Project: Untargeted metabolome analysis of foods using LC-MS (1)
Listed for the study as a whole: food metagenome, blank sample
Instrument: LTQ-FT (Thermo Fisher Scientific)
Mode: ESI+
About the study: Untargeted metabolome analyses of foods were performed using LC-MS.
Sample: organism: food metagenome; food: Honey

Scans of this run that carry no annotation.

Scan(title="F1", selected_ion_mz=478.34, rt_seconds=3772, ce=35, mz=[460.3767,442.2935,340.3394], int=[999,146,41])

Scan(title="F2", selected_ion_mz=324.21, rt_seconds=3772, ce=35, mz=[268.2408,288.0815,306.0946,212.1013], int=[999,30,28,23])

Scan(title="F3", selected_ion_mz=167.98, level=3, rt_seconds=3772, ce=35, mz=[109.9133,150.0105,125.9251,137.9784,126.9006,121.8836,83.8566,107.8393,98.0388,96.8914,125.0986], int=[999,661,543,146,79,65,54,31,30,29,28])

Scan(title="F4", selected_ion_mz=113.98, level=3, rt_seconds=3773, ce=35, mz=[95.9747], int=[999])

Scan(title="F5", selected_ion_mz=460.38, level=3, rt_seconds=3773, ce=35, mz=[442.3022,340.4052,424.4326,206.1893,382.4082,394.3599,316.4287,334.3734], int=[999,200,172,152,144,44,25,20])

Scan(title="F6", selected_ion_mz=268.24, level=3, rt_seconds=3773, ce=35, mz=[212.0656,252.1852], int=[999,82])

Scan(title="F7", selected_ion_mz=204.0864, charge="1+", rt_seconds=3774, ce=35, mz=[167.9348,113.9682,186.0464,137.9824,125.9959,156.0106,143.9230,95.9171,149.9848,126.9685,96.8914], int=[999,687,320,317,202,195,186,166,81,38,32])

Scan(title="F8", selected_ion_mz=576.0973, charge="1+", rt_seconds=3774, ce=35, mz=[486.0756,558.1135,414.0202,530.4350,177.2065,519.8465,396.1894,515.4052,458.3793,423.4186,566.5753,276.2052,233.2862,541.1126,487.5228,456.4109], int=[999,585,410,303,282,264,256,236,203,173,169,136,118,93,81,63])

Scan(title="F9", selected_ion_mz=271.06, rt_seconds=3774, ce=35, mz=[253.0717,152.9376,197.0672,177.1542,215.0078,225.0875,210.8787,194.8799,156.9692,127.0448,161.0007,235.1315,216.2446,262.1263,217.0995,239.9611,243.1125,95.0436,145.0400,109.0196,154.9221,95.9210], int=[999,302,170,138,124,123,105,98,96,93,85,84,83,83,70,67,53,47,46,37,34,29])

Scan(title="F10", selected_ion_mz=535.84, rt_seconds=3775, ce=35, mz=[445.1763,393.1074,520.1614,474.5575,518.7136,399.1492,395.0983,415.3345,517.5308,349.3127,355.3043,458.0374,352.2321,370.3018,448.2809,407.8897,339.0111,441.2343,319.1768,289.7217,513.1064,353.2969], int=[999,880,608,546,430,401,361,339,271,264,251,242,177,162,142,138,133,132,124,112,102,82])

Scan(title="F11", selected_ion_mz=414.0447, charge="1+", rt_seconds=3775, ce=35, mz=[397.2607,325.1060,396.3616,327.3078,324.0976,379.3698,384.8066,357.4316,252.9997,355.1236,242.0190,352.3821,294.7687,219.9779,302.0016,364.9613,353.2694,341.3394,210.9869,366.0558,224.2418,355.7739], int=[999,924,599,353,300,300,271,225,219,206,183,172,165,153,140,138,133,129,115,115,114,112])

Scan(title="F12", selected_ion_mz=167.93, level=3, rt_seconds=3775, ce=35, mz=[126.0121,109.9231,149.9634,137.8324,127.0550,140.0011,83.7138,124.0612,81.0299,107.9997], int=[999,983,818,426,137,49,46,36,24,21])

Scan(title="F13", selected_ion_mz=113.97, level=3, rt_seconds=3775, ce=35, mz=[95.9395], int=[999])

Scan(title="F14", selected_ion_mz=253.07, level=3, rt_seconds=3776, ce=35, mz=[235.2984,135.2208,177.3045,154.8096,169.1797,225.0086,92.8848,113.0111,197.2666,165.0067,171.1291], int=[999,426,325,291,245,234,225,126,119,96,94])

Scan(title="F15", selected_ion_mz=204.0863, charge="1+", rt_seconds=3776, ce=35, mz=[167.9450,113.9280,185.9966,138.0178,126.0623,156.0169,143.9504,95.9510,149.9997,126.9515,162.0707,84.0024,144.9559], int=[999,661,352,301,261,205,156,142,78,33,33,31,28])

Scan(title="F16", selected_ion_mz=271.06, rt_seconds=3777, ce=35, mz=[253.1567,152.8452,243.1801,234.8891,225.1113,216.8620,126.8511,229.0723,215.0986,181.0235,154.9282,202.8903,144.9936,204.8531,172.9355,207.0787,200.9951,119.0159,175.1622,154.0912,225.8949,209.2583], int=[999,456,225,137,136,77,73,71,64,56,55,51,46,42,39,37,36,30,29,28,25,24])

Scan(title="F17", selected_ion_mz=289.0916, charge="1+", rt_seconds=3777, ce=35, mz=[271.0218,126.9417,253.0594,280.1343,243.0646,223.1188,199.1535,200.1505,224.9805,261.2704,192.9246,247.0711,272.2348,229.0643,219.0966,186.9974,234.9648,244.0327,163.1182,208.1855,172.9388,84.9283], int=[999,908,485,336,253,210,190,149,131,126,94,90,84,83,80,71,71,61,59,58,51,48])

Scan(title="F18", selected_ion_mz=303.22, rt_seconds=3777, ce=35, mz=[284.9964,267.0275,262.9238,257.2923,236.9337], int=[999,142,25,22,21])

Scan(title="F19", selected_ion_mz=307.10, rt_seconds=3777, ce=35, mz=[288.9948,144.9744,271.0650,261.1617,253.0789,249.1878,181.0716,240.9573,246.9861,265.1666,228.9657,263.2004,126.8360,166.8897,222.9538,207.1678,279.2667,274.2934,175.1570,199.1463,218.8851,258.0851], int=[999,394,207,171,117,89,80,73,60,52,52,44,40,37,36,34,29,27,26,23,22,22])

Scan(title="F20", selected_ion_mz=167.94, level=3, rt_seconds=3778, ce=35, mz=[109.9608,125.9402,149.9649,137.9442,126.9934,97.9344,123.9740,122.0131,140.0548,80.1021], int=[999,683,401,318,227,71,61,50,40,30])

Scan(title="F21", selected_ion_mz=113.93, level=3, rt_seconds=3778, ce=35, mz=[95.9160], int=[999])

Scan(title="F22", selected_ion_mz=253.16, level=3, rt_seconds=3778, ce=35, mz=[235.1267,192.9895,217.0912,225.0731,211.1678,171.1346,139.1213,77.0592,172.9223,157.2291,195.4702,134.9697,203.2848,109.2440,146.9922,93.2248,183.0378,145.0473,175.3767,128.9663,188.8600], int=[999,203,158,144,134,86,78,78,71,67,59,59,54,52,49,46,46,38,35,27,22])

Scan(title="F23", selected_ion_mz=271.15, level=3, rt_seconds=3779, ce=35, mz=[253.3572], int=[999])

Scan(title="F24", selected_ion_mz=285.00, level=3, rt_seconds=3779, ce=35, mz=[267.0953,195.1206,257.0200,239.2934,257.6505,207.0232,183.1933,170.9351,189.1932,221.3782,249.5375,219.0025,211.0469,165.0334,177.2321], int=[999,411,356,159,145,111,87,69,41,36,29,28,23,21,21])

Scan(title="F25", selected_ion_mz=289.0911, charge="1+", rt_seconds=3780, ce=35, mz=[271.0660,126.9949,280.1061,253.1230,223.0642,240.9342,169.1414,211.1028,188.9674,199.1501,243.2087,147.0673,145.0022,234.9155,228.9004,183.2113,259.8879,261.2563,109.0570,181.0617,199.9142,198.2451], int=[999,717,691,386,287,117,113,112,81,77,65,63,57,52,45,44,42,41,37,36,35,26])

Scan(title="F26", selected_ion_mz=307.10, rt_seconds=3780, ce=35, mz=[289.1201,271.2811,145.0032,260.9667,243.0071,192.9706,279.1970,199.0311,207.9915,286.1909,253.1347,174.9947,259.0070,245.1628,262.8880,229.2383,276.0132,223.1839,247.1730,231.0556,235.1536,168.9920], int=[999,447,371,200,183,158,108,104,95,87,85,82,81,73,66,55,50,44,39,39,37,35])

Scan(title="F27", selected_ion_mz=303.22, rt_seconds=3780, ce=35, mz=[285.1093,267.1622,262.7397,275.1075,256.8912,166.9592,156.9472,189.0150], int=[999,216,49,37,31,30,27,20])

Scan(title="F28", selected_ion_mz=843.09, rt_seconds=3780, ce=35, mz=[825.4005,824.4284,771.0029,669.2433,618.0466,561.3058,653.5680,549.2818,648.9327,373.9674,568.1578,595.0386,637.2064,765.5783,577.6419,622.5460], int=[999,805,441,413,235,228,214,181,174,146,139,138,118,91,79,57])

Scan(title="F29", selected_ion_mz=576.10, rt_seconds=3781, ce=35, mz=[557.6967,385.0465,405.1395,389.8233,558.6224,353.1702,528.3190,317.0246,484.0853,543.4120,356.3487], int=[999,617,544,405,366,309,281,207,158,129,122])

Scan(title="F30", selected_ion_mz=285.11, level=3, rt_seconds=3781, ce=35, mz=[267.1228,195.2221,249.1012,126.5924,255.2176,94.8614,203.6178,257.0526,184.9426], int=[999,162,129,80,63,58,58,55,51])

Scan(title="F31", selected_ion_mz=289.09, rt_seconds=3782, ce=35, mz=[271.0735,126.9831,252.9022,280.0642,168.9982,243.1027,241.1281,225.0554,235.2541,163.0766,262.1484,144.8883,223.2464,160.9867,258.0050,199.9867,189.9337,219.0584,228.9777,211.2194,213.1253,139.1232], int=[999,588,522,413,131,125,119,116,99,91,89,71,68,54,44,43,40,38,32,31,31,30])

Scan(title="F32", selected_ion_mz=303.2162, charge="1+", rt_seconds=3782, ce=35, mz=[285.0014,267.1905,177.1343,257.1433,242.8330,156.1017,229.0338], int=[999,97,41,31,30,24,20])

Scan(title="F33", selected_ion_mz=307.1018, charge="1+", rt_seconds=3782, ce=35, mz=[289.0511,144.9766,247.0890,271.0125,251.2108,263.3021,126.9111,261.2192,279.1237,271.7926,245.0810,162.9005,276.9396,265.0108,179.9777,201.1454,131.0167,207.1464,210.9343,151.0496,290.0942], int=[999,222,142,92,67,63,59,55,49,49,48,42,40,36,34,34,33,28,26,26,23])

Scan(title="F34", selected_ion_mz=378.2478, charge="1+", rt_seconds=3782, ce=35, mz=[360.0314,342.8231,363.3531,361.0529,198.1972,288.0826,140.9043,331.9525,234.0571,270.0349,195.1129,221.2341,282.2021,329.3607,289.1445,216.2330,307.8816,279.1426,123.0263,152.8827,138.8953,342.0089], int=[999,479,375,319,205,191,180,149,117,109,103,101,96,90,84,80,79,69,67,66,66,66])

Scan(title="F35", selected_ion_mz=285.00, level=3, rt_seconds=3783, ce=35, mz=[267.0947,195.1397,239.0017,257.0214,145.1892], int=[999,99,62,48,33])

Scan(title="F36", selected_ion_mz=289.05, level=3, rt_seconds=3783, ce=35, mz=[271.1869,231.2932,228.9437,225.4055,170.7989,163.2284,145.2840,261.0344,192.8914,227.4750,235.4514,247.4709,182.9131,219.3943,241.1870,242.9168,165.2319,253.2210,212.8405,258.9391,233.2181], int=[999,775,720,424,404,371,338,301,254,232,232,223,216,203,187,178,174,156,127,98,88])

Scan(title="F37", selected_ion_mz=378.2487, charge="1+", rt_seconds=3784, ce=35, mz=[360.3456,289.0984,343.0557,288.1625,278.9303,361.3125,369.0426,145.0197,342.4011,291.3039,143.0217,113.0955,141.0075,131.1589,348.2065,324.9211,243.9221,180.2239,198.0121,293.3525,251.0028,148.8884], int=[999,504,438,418,407,285,279,196,173,138,131,131,130,128,125,122,120,100,84,82,79,75])

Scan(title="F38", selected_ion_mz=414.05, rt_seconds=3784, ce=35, mz=[324.0764,396.3412,324.9949,322.2808,395.4068,311.7739,319.2654,280.1247,293.9258,359.2301,340.0162,378.6920,254.1035,243.0826,242.1406,300.1835,342.2364,365.1713,322.9506,301.2069,339.3754,403.0690], int=[999,318,254,241,166,163,143,141,141,138,136,135,105,105,83,72,69,65,62,62,52,48])

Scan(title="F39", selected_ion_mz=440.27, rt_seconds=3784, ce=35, mz=[422.2496,419.3500,430.6879,379.8135,349.8465,404.4394,139.0486,386.9714,349.1177,269.9880,237.0215,280.8559,191.1064,364.2629,371.0024,295.0437], int=[999,429,336,254,209,176,164,132,124,120,71,60,60,54,53,34])

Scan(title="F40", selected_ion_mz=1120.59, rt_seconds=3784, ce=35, mz=[1087.0903,990.0530,803.2535,782.8783,915.9736], int=[999,483,154,121,116])

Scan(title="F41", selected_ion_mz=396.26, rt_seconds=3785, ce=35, mz=[378.3338,379.3305,223.1672,297.1768,308.1304,305.8190,292.2646,314.3273,284.1072,233.9251,361.2150,163.1965,350.3562,276.0686,253.1857,366.1558,360.2685,351.0824,325.8366,172.0356,338.1143,151.1917], int=[999,591,205,195,182,122,101,99,96,96,96,91,76,59,51,51,49,48,47,45,35,35])

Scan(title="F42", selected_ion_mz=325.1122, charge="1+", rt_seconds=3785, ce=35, mz=[288.9573,269.1623,268.1458,307.2124,270.9774,258.7376,288.0944,162.9013,253.1051,229.1351,269.8509,247.0262,144.9950,165.0001,216.9186], int=[999,582,431,229,221,159,96,80,80,56,38,35,28,22,21])

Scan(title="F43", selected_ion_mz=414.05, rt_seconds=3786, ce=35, mz=[324.0005,396.2463,395.4749,378.1622,153.0330,193.1288,295.0558,351.1675,305.1507,353.7468,212.2468,252.1558,294.0842,377.1721,291.0116,351.9946,319.0115,327.3346,326.2449,167.1621], int=[999,648,606,245,219,199,184,112,100,93,82,82,75,70,70,62,47,47,43,36])

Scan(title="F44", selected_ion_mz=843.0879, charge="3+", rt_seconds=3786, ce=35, mz=[1986.7825,1978.1492,1896.1827,1882.0238,1968.8322,1988.6257,1971.9059,1979.5128,1995.6061,1964.4501,1998.2880,1891.6573,1874.2312,1982.7009,1921.4158,1971.2753,1958.9423,1829.0188,1950.5297,1945.5546,1967.4850,1799.5250], int=[999,481,330,318,297,283,276,254,235,230,199,180,172,156,134,126,109,106,104,104,99,97])

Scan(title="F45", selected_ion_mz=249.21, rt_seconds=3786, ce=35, mz=[172.9320,231.1334,189.0879,116.8626,203.0837,219.0113,175.0257,161.1380,205.2307,100.9449,109.0649,190.9788,135.0585,195.0533,133.0571,149.0166,221.0210], int=[999,324,157,102,80,65,57,44,43,43,43,35,31,31,30,24,22])

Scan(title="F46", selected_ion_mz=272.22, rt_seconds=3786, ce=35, mz=[254.1496,254.8750,244.1601,241.1759,237.0989,236.1853,191.0678,263.1010,212.0983,226.0530,218.1685,215.1286,228.1699,253.0588,200.2198,143.0457,86.0389,219.2472,198.0287,146.0850,230.1134,147.1909], int=[999,701,569,539,472,352,330,284,282,262,170,142,139,134,122,117,94,89,51,49,49,48])

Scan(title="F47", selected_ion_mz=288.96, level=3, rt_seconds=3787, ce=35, mz=[270.9179,253.0223,258.6552,158.8189], int=[999,475,370,284])

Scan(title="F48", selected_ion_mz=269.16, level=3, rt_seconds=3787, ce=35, mz=[213.0890,212.1825,121.0927,253.1791,251.2808], int=[999,295,97,37,27])

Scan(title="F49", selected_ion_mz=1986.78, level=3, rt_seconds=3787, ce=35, mz=[1953.4902,1977.0115,1983.3030,1970.2805,1913.6067,1968.8982,1904.7798,1961.7141,1977.8826,1880.1792,1944.2192,1966.8049,1940.9060,1895.1440,1957.3962,1976.2947,1971.1084,1886.3232,1748.1470,1952.4932,1926.2815,1972.2119], int=[999,351,261,220,170,168,154,151,113,96,72,52,45,42,40,37,36,36,35,27,23,22])

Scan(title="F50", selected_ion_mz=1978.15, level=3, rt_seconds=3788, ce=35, mz=[1964.4905,1959.5227,1939.8201,1954.5261,1937.2791,1941.6936,1944.4019,1957.9739,1897.9836,1901.2358,1840.4482,1952.7830,1920.2883,1966.8025,1951.2271,1947.6519,1822.5510,1929.0491,1841.1147,1905.1587,1830.6829,1934.4834], int=[999,918,782,564,487,476,432,373,290,287,271,271,239,238,207,203,188,172,169,167,149,143])

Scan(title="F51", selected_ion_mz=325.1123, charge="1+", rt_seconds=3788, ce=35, mz=[288.8226,268.1146,269.2044,307.1472,270.9890,162.8670,253.0109,241.0293,144.9174,216.8438,222.9408,279.2147,247.0708,228.8809,197.0904,213.0269], int=[999,700,503,302,259,116,88,55,45,42,39,36,34,26,25,24])

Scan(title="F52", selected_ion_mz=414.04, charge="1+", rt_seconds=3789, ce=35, mz=[324.0392,396.1493,294.0197,395.1713,305.9945,301.3106,377.4057,378.3226,354.0905], int=[999,124,109,101,33,29,22,22,21])

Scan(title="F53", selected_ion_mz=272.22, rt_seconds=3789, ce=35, mz=[255.1155,254.1132,142.9624,237.0711,191.0930,235.2796,224.2273,212.1394,219.1766,251.8758,244.1617,226.0879,168.7911,227.2163,173.1083,153.0701,263.2480,167.1692,241.1476,200.0525,228.1476,159.1555], int=[999,665,461,456,421,376,335,265,226,173,139,138,134,132,130,128,120,101,93,78,72,69])

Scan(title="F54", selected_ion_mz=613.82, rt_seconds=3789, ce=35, mz=[542.3882,362.2790,343.0212,596.2625,577.5626,442.2638,248.8205,477.4667,414.1060,493.1964,595.2082,533.1584,554.4565,232.0187,481.3550,338.2115], int=[999,975,598,517,493,465,463,390,340,340,293,227,170,149,107,86])

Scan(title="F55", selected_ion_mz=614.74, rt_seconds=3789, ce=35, mz=[443.4246,555.1752,596.1476,506.2488,566.2709,597.7270,481.9843,305.7024,563.5171,436.0342,524.1697,585.6056,522.9587,231.9240,345.0182,605.0402,435.3903,578.2333,358.1357,451.3465,460.4461,493.0598], int=[999,462,350,211,210,168,166,156,144,115,113,110,102,85,80,79,66,64,60,59,41,29])

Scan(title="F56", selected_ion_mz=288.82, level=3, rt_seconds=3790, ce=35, mz=[260.9261,271.1464,240.8346,156.8518,210.9672,253.2984], int=[999,940,919,471,363,309])

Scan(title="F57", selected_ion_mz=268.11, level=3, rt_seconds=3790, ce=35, mz=[212.0768,252.3853], int=[999,109])

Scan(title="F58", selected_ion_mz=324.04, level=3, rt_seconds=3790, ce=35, mz=[288.0925,306.0234,233.9643,269.7958,185.9548,239.8878,252.0792,203.6565,227.7521,257.6875], int=[999,591,316,257,249,174,123,103,58,50])

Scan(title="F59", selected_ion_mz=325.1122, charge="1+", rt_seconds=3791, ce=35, mz=[268.1465,288.9438,269.2095,307.0912,270.9813,288.2300,162.8428,253.1565,247.0738,235.1021,144.9221,222.9548,278.9559,216.8701,281.1939,109.0234,240.9622], int=[999,969,601,304,237,170,93,77,50,44,37,34,28,27,26,23,20])

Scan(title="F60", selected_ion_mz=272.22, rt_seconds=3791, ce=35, mz=[254.0794,255.0191,142.9387,219.2184,263.1158,230.1843,191.1390,241.1098,166.8807,169.0250,242.2796,207.9408,224.1687,226.1516,182.2279,177.9867,195.0506,230.8274,162.1871,153.0019,244.2244,186.0240], int=[999,885,362,167,167,132,129,125,116,105,100,94,89,79,69,65,56,55,54,51,46,44])

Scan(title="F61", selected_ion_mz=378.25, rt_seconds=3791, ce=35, mz=[360.0961,361.1163,363.2084,198.1462,157.0810,181.1832,336.6639,364.3190,279.0439,369.2577,133.1365,136.9774,125.0135,271.2576,313.0230,290.0427,224.1155,361.8017,128.0547,296.0531,291.2280,240.2404], int=[999,686,227,220,206,200,192,176,175,120,106,102,94,93,86,85,82,81,75,70,67,67])

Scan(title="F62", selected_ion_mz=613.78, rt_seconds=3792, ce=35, mz=[595.3502,553.6087,443.3959,596.1214,559.4708,499.3604,523.5709,586.1453,525.3085,555.4711,515.2830,468.2686,433.0286,524.3150,603.9406,556.4516,305.2913,428.2299,465.3043,554.4745,259.0933,582.8662], int=[999,401,262,236,222,221,215,185,171,165,154,152,149,148,144,115,103,96,90,78,70,60])

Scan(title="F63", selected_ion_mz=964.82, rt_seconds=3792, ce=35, mz=[945.9978,890.4827,876.7853,902.8926,569.1862,928.1901,363.9225,570.8778], int=[999,756,652,554,342,173,144,126])
